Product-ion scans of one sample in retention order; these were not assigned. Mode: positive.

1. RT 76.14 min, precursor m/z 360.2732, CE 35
strong (>30%): 342.1767
medium (5-30%): 121.1344 145.0803 147.1480 151.0867 154.9266 161.1199 174.0527 181.0411 183.1088 207.1934 211.0485 215.0427 225.0000 233.2392 235.2732 236.9893 245.1664 275.1038 291.1213 293.1692 328.9633

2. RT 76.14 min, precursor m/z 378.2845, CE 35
strong (>30%): 360.2184 361.1306
medium (5-30%): 113.0517 119.1062 130.9297 148.8765 159.1526 172.9820 181.1471 193.1572 205.0353 210.2523 265.0677 288.9427 295.1810 302.3256 318.3087 321.3011 332.3254 334.1449 342.1219 342.8142

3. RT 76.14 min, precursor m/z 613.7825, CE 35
strong (>30%): 595.2263 596.1489 601.9238
medium (5-30%): 269.0401 363.4407 368.0652 398.2587 440.9747 471.3216 479.3954 480.3868 511.1176 523.7477 525.2024 549.4188 553.4144 569.1519 581.7068 583.3918 599.4900 609.1255
weak (<5%): 493.4577

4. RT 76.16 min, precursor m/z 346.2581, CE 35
strong (>30%): 235.0916 275.2256 293.3089 328.2218 329.1493
medium (5-30%): 111.0910 123.0137 137.0546 169.0378 180.9765 183.0817 189.0824 191.1630 211.1473 233.2532 241.1653 253.2017 254.9571 261.2688 269.0384 297.1445 311.2317

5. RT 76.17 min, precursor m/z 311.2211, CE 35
strong (>30%): 293.2858
medium (5-30%): 253.1902 275.2046
weak (<5%): 182.9829 211.2276 224.8790 237.0107 241.1312 265.2099 269.3387

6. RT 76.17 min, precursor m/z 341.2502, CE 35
strong (>30%): 323.2911
medium (5-30%): 247.2049
weak (<5%): 135.1037 305.2752 341.2510

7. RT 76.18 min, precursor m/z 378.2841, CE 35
strong (>30%): 342.7059 360.1884 361.0342
medium (5-30%): 115.1051 141.1204 144.9853 175.1432 207.0258 227.9438 237.0768 277.2000 288.9012 304.0908 306.1941 309.3654 319.3560 332.3790 337.0835 343.3315 347.2617 359.2642 361.7919

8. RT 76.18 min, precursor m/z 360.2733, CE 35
strong (>30%): 257.2302 275.2366 293.3055 342.3482
medium (5-30%): 108.9718 151.0079 183.1182 193.2174 195.0154 201.1723 223.0861 225.0952 235.0293 239.2358 249.1804 251.9102 267.3354 283.9086 288.9989 324.8146 329.2924 343.1028

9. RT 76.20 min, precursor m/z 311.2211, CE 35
strong (>30%): 293.2937
medium (5-30%): 275.1065
weak (<5%): 130.9392 133.0140 139.1137 183.1759 197.1355 253.1010

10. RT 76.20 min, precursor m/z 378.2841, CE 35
strong (>30%): 360.3317 361.1573
medium (5-30%): 109.0546 123.0787 126.9381 137.0376 141.1074 145.1201 152.0346 153.1374 167.0519 169.0526 172.8431 243.1613 283.2878 289.0620 307.0217 321.8544 332.2664 334.3174 342.9954 349.8856

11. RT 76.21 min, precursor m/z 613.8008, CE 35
strong (>30%): 331.1769 524.4885 550.1537 591.4853 596.0543
medium (5-30%): 363.1886 389.7877 399.4474 435.4109 437.1476 460.1894 526.4169 554.4850 567.4945 578.5693 608.7336

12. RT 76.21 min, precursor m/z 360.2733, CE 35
strong (>30%): 275.3357 342.0276 343.0733
medium (5-30%): 147.0729 183.0275 187.2154 193.0051 207.1673 213.1449 223.1486 235.1952 241.2655 251.1880 253.2466 257.2291 271.2006 274.7248 289.1071 293.2836 311.3076 325.1048 328.8420

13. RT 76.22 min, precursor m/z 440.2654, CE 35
strong (>30%): 247.1489 340.2564 421.3713 422.2628
medium (5-30%): 129.0441 156.8496 158.9518 180.9781 195.9323 200.8982 217.2299 283.0230 297.2489 309.2627 335.4172 341.3177 380.2701 383.2431 386.8806 402.4508 412.1472 423.2985

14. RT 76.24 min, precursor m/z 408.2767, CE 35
strong (>30%): 355.2064 390.3423
medium (5-30%): 134.9036 148.9927 217.0142 271.1179 276.0386 279.2478 322.1549 323.3879 359.1311 362.3622 372.4217 373.0652 374.1313 384.9061 399.7974
weak (<5%): 126.9662 165.0004 341.0141 367.2021 391.2297

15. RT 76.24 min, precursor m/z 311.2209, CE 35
strong (>30%): 293.2066
medium (5-30%): 253.2298 275.2347
weak (<5%): 197.0961 241.2227 251.2406

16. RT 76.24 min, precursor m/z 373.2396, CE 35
strong (>30%): 355.3026
medium (5-30%): 183.0588 243.2430 255.2291 279.1855 281.2612 287.2031 327.1642 337.2444 349.2477 356.3195
weak (<5%): 122.9213 159.0567 173.1259 193.1441 228.7793 283.1747 295.3234 317.0815 325.9919 332.9203 343.2752

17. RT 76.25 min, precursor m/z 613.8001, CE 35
strong (>30%): 279.7385 315.2780 344.2503 459.3801 476.8612 482.8622 493.3767 499.4229 522.2791 555.4439 567.1910 572.6811 580.5826 595.6331 596.4625
medium (5-30%): 357.2070 466.8654

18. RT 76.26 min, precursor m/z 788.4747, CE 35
strong (>30%): 337.3670 427.1315 491.2454 581.5955 684.1125 771.0082
medium (5-30%): 295.3046 299.0204 680.7423

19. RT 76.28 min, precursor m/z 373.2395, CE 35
strong (>30%): 355.1487
medium (5-30%): 191.0368 243.1446 279.1777 281.2444
weak (<5%): 179.1771 185.1293 203.0708 229.2456 252.9338 265.1778 269.3086 271.0690 273.1242 299.0809 319.3983 337.3620 339.4176

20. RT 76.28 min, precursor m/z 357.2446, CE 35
strong (>30%): 341.3200
medium (5-30%): 251.3071 265.1875
weak (<5%): 247.2923 313.1591 315.2921 323.2078 329.2106 343.8079 345.0065

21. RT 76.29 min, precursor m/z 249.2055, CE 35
strong (>30%): 114.8445 172.9686
medium (5-30%): 117.0125 174.9823 231.0261
weak (<5%): 100.8953 198.8609 203.2594

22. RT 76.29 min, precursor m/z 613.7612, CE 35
strong (>30%): 553.7883 572.0290 578.0002 590.7701 595.1707 596.3247 604.6392
medium (5-30%): 229.7796 264.8841 267.3094 358.2789 392.3237 406.9902 409.4641 429.3736 454.0433 464.7910 481.4294 531.2160 539.2749 567.3265 571.1238

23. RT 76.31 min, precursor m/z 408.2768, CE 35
strong (>30%): 355.0632 372.8955 390.3179
medium (5-30%): 201.0618 213.1882 261.3177 275.2425 294.2051 315.2476 321.7416 323.2426 337.2133 341.3757 361.8488 365.1814 367.2155 391.3239
weak (<5%): 207.0573 227.1717 231.0927 296.1492 356.7147

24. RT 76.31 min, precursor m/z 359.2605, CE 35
strong (>30%): 341.2633
medium (5-30%): 251.1712 265.2747 310.1819 323.3091
weak (<5%): 247.2182 350.3560

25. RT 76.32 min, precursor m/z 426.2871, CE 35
strong (>30%): 407.6935 408.3786
medium (5-30%): 169.0822 177.0380 195.1616 211.2530 217.1961 240.8278 245.2197 281.2562 359.2412 367.1815 377.2701 380.1186 395.0667
weak (<5%): 161.0853 163.1760 166.9808 259.3009 307.1962 308.2402 314.3538

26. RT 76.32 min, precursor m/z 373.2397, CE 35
strong (>30%): 355.1841
medium (5-30%): 168.8058 215.1367 239.3023 257.1215 261.1866 279.2304 281.3124 310.2079 327.3698 337.2890 338.0043 339.3149 364.2166
weak (<5%): 171.0322 183.1994 223.0775 259.1298 271.2349 313.2820 317.0971 342.0732

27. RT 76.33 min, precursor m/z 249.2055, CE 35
strong (>30%): 172.8936
medium (5-30%): 116.9893 174.9765 191.0052 231.2512
weak (<5%): 123.0001 213.1008 232.0927

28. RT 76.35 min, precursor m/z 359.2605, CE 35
strong (>30%): 341.3372
medium (5-30%): 162.8992 247.2676 251.1185 314.9306
weak (<5%): 238.0939 242.2929 265.2218 312.8367 323.3698 338.1212

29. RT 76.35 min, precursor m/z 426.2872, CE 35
strong (>30%): 408.3269
medium (5-30%): 132.9411 151.0914 241.2437 250.2535 288.8883 312.2728 328.3296 355.2029 361.4340 366.3912 384.8842 391.1399 402.9535 409.0988

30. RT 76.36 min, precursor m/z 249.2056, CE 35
strong (>30%): 173.0281
medium (5-30%): 114.8938 116.8915 174.9686 231.0893
weak (<5%): 219.1451

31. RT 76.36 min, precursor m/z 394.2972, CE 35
strong (>30%): 376.2893 377.1824
medium (5-30%): 144.9574 196.9752 253.2493 257.0555 282.9863 345.2698 353.3084 366.2629
weak (<5%): 209.1862 211.0541 213.2633 254.7143 265.1981 287.3182 338.1298 340.8473 351.1267 358.4286 363.3287 377.7851

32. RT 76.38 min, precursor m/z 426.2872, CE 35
strong (>30%): 408.3275
medium (5-30%): 268.0080 277.1172 288.2249 315.2606 326.1945 331.3647 380.3763 381.8640 402.9747 403.8873
weak (<5%): 175.8782 180.0555 217.1596 220.2523 237.0425 318.0308 363.2837 366.2632 367.2677 385.4658 423.3348

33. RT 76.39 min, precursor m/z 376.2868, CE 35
strong (>30%): 327.1248 341.2277 358.3797 359.2287
medium (5-30%): 139.0370 143.0702 165.0103 193.0800 199.0319 203.2050 211.0016 225.9827 281.2074 298.8576 308.9794 317.3409 319.2983 320.3129 330.3594 347.2815 361.2743
weak (<5%): 181.0024

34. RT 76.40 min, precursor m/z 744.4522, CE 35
strong (>30%): 727.3010
medium (5-30%): 357.0652 397.0758 529.1633 533.0701 631.1160 686.3113 708.9125 740.8983
weak (<5%): 263.0770 295.3375 299.2158 306.7586 309.1266 313.2351 409.9724 506.8247 535.1326 639.3705 654.7946 699.7565

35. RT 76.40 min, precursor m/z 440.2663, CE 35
strong (>30%): 163.0291 165.1788 325.2709 345.3247 353.1826 394.2712 404.7143 421.7883
medium (5-30%): 128.8994 145.0863 157.1897 192.9656 201.1809 241.2846 245.1553 297.2416 370.2753 371.2434 373.3086 378.2481 386.9418 396.3278

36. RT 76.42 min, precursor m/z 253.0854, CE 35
strong (>30%): 151.0304 235.0614
medium (5-30%): 129.0313 147.1467 152.0364 197.1667 217.2600 225.1279 226.2443 238.0924
weak (<5%): 106.9432 119.0530 177.9904 178.8962 189.2237 191.0294 194.1509 198.2419 206.9100 211.2363 232.7497 239.2570

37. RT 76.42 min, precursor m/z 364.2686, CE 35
strong (>30%): 346.2149
medium (5-30%): 120.9774 123.0540 124.9075 133.0654 135.1391 137.1020 143.0519 147.0083 153.0258 169.0757 182.0367 191.0255 202.2253 211.1126 237.2984 255.0986 292.9507 295.2076 306.0057 319.7895 347.2443

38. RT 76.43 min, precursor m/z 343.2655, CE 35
strong (>30%): 325.2239
medium (5-30%): 307.3805

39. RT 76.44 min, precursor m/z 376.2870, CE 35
strong (>30%): 319.3966 341.2474 358.2625 358.9318 361.2246
medium (5-30%): 125.0384 177.0613 219.2762 227.2182 246.1220 252.2965 277.0839 278.1186 281.7789 289.1881 302.1998 305.2501 313.0653 316.3029 327.1495 335.1392 348.0677

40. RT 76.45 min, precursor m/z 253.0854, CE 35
strong (>30%): 151.0651 235.2724 238.2099
medium (5-30%): 94.9364 122.8845 128.9659 151.9536 177.1428 179.1361 185.0733 195.9768 197.1326 209.1004 210.0494 210.9326 217.2500 225.1648
weak (<5%): 127.0796 167.1102 169.0235 180.9671 207.1373

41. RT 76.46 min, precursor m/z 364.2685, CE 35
strong (>30%): 346.0737
medium (5-30%): 106.9296 109.0595 113.0021 132.9552 135.0601 138.9163 149.0653 151.0044 157.0034 163.1777 185.0114 199.1614 205.0078 207.2505 241.2854 262.1330 277.1660 295.1992 302.2455 328.8704 354.8183

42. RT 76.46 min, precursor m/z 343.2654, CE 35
strong (>30%): 325.3039

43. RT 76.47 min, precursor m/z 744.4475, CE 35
strong (>30%): 727.1714
medium (5-30%): 268.9945 295.1977 309.0177 382.8778 551.3414 595.3268 639.3566 699.6923
weak (<5%): 339.3259 382.1146 403.0629 476.0252 576.8409 613.9908 616.1942 683.4446 691.6774 707.7991

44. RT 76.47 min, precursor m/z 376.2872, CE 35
strong (>30%): 277.2097 319.1512 341.2072 358.0901 358.9993
medium (5-30%): 107.1275 110.8976 147.1004 180.9040 199.1143 219.2784 254.3103 266.9202 313.2479 320.1743 327.2540 330.3710 332.1607 334.7125 342.1348 344.9757 348.2999

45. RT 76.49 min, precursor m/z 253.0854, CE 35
strong (>30%): 151.0522 225.1627 235.1556 238.0604
medium (5-30%): 95.0228 102.9912 107.0960 108.9258 135.0464 137.0677 147.1132 155.0855 182.1947 197.0557 205.0616 211.2549 217.1639
weak (<5%): 130.1382 133.0672 169.0100 194.1287 223.2065

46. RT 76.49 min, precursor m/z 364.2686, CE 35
strong (>30%): 346.0032
medium (5-30%): 108.9612 120.9325 122.9745 132.9682 136.8414 144.9946 153.1292 156.9952 168.9394 175.0170 178.9267 197.0649 210.8163 219.8987 223.1377 304.2628 321.9662 322.9884 328.3376
weak (<5%): 161.1420 295.0817

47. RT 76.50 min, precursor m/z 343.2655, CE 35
strong (>30%): 325.2506
weak (<5%): 307.2675

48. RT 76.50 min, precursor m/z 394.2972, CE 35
strong (>30%): 341.3155 376.3054 377.1503
medium (5-30%): 302.2554 306.2637 329.2797 344.8443 353.4197 374.0598

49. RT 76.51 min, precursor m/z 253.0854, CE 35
strong (>30%): 151.0940 217.0347 236.2019
medium (5-30%): 83.0893 102.9588 119.0946 133.1336 136.8228 143.1209 164.9697 166.0886 172.1236 176.7946 195.2466 200.1864 208.1617 212.1751 225.2786 225.9857 236.9588
weak (<5%): 108.9457 154.1369

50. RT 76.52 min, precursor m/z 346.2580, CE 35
strong (>30%): 275.2491 293.2760 328.1400 329.0668
medium (5-30%): 119.0623 191.1219 193.1221 195.1758 197.2504 199.1936 211.1321 221.0495 223.0536 225.1491 238.7307 253.2071 257.1497 261.2427 285.8987 301.7361 311.2574 336.9805

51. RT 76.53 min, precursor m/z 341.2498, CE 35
strong (>30%): 323.2818
weak (<5%): 247.2751 271.2912

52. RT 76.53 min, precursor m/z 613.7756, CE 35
strong (>30%): 345.7263 570.5417 575.0170 592.9739 595.4791 597.5208
medium (5-30%): 211.2124 305.0065 310.8954 337.3122 352.9128 371.1001 381.3270 463.0579 507.5811 510.2762 553.4542 567.4399 568.1846 577.1996 578.2753 596.3308

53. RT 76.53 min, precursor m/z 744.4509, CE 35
strong (>30%): 727.3594
medium (5-30%): 269.3182 403.2178 445.2584 477.4192 566.4233 624.3688 678.7150
weak (<5%): 316.3419 430.5240 697.6331

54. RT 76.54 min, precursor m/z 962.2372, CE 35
strong (>30%): 421.4157 443.5009 715.7634 905.5317
medium (5-30%): 613.6243

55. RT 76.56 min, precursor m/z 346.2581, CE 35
strong (>30%): 275.2510 293.1563 310.3776 328.1527 329.1995
medium (5-30%): 133.0980 137.0661 151.0973 154.9915 165.0193 167.0073 193.0770 198.9821 208.8477 211.2393 221.2189 239.0180 247.2252 253.2903 279.0048 297.1633 311.2175

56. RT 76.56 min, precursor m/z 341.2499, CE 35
strong (>30%): 323.3190
medium (5-30%): 247.2749
weak (<5%): 135.1149 146.8113 197.2405 305.0985

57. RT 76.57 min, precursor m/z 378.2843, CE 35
strong (>30%): 337.1322 360.2433 361.1070
medium (5-30%): 112.9805 130.9394 135.0053 149.0084 151.1225 185.0018 191.2429 201.1689 247.1457 265.3230 288.1285 298.9230 304.2036 342.9462
weak (<5%): 107.0953 124.9780 133.0794 147.1471 332.9980

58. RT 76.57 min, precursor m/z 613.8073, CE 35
strong (>30%): 397.3117 417.2530 449.3361 459.1711 509.4871 529.4222 539.4106 565.6060 571.7266 596.5403
medium (5-30%): 340.1559 371.2798 577.2322 579.2982 593.9260 594.8260 611.3012

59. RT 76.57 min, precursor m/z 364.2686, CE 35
strong (>30%): 347.1519
medium (5-30%): 138.1600 147.0474 175.1201 181.1129 193.2050 200.2225 229.9778 233.2509 241.0375 251.2743 259.3193 263.2664 279.2168 295.9460 305.3322 321.1557 323.9140 329.1634 337.1390 348.1508 355.9321

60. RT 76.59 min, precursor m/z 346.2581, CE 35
strong (>30%): 275.2827 293.3392 311.1650 328.2526
medium (5-30%): 143.0262 169.0135 174.9424 177.1182 183.1181 191.1702 211.2566 222.9656 225.1999 235.1800 240.8487 249.0763 253.1042 296.9978 310.2639 315.1837 318.3393 329.2743

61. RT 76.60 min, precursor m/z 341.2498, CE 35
strong (>30%): 323.2941
medium (5-30%): 247.2227
weak (<5%): 134.8923 181.0923 217.1136 305.3036

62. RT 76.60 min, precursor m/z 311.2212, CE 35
strong (>30%): 293.2500
medium (5-30%): 253.2036 275.2424
weak (<5%): 169.0997 209.0334 211.1343 235.1923 239.0201 251.1801 283.0970

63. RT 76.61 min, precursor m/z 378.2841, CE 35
strong (>30%): 360.1520 361.1685
medium (5-30%): 107.1278 120.9581 130.8753 138.9223 141.1412 144.9941 148.8810 155.0578 167.0836 191.1427 200.8749 211.0181 262.1376 288.3366 291.2745 292.2085 294.0914 295.1855 343.0331 369.4264

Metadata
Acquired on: LTQ-FT (Thermo Fisher Scientific)
Sample: a blank or control run
Dataset: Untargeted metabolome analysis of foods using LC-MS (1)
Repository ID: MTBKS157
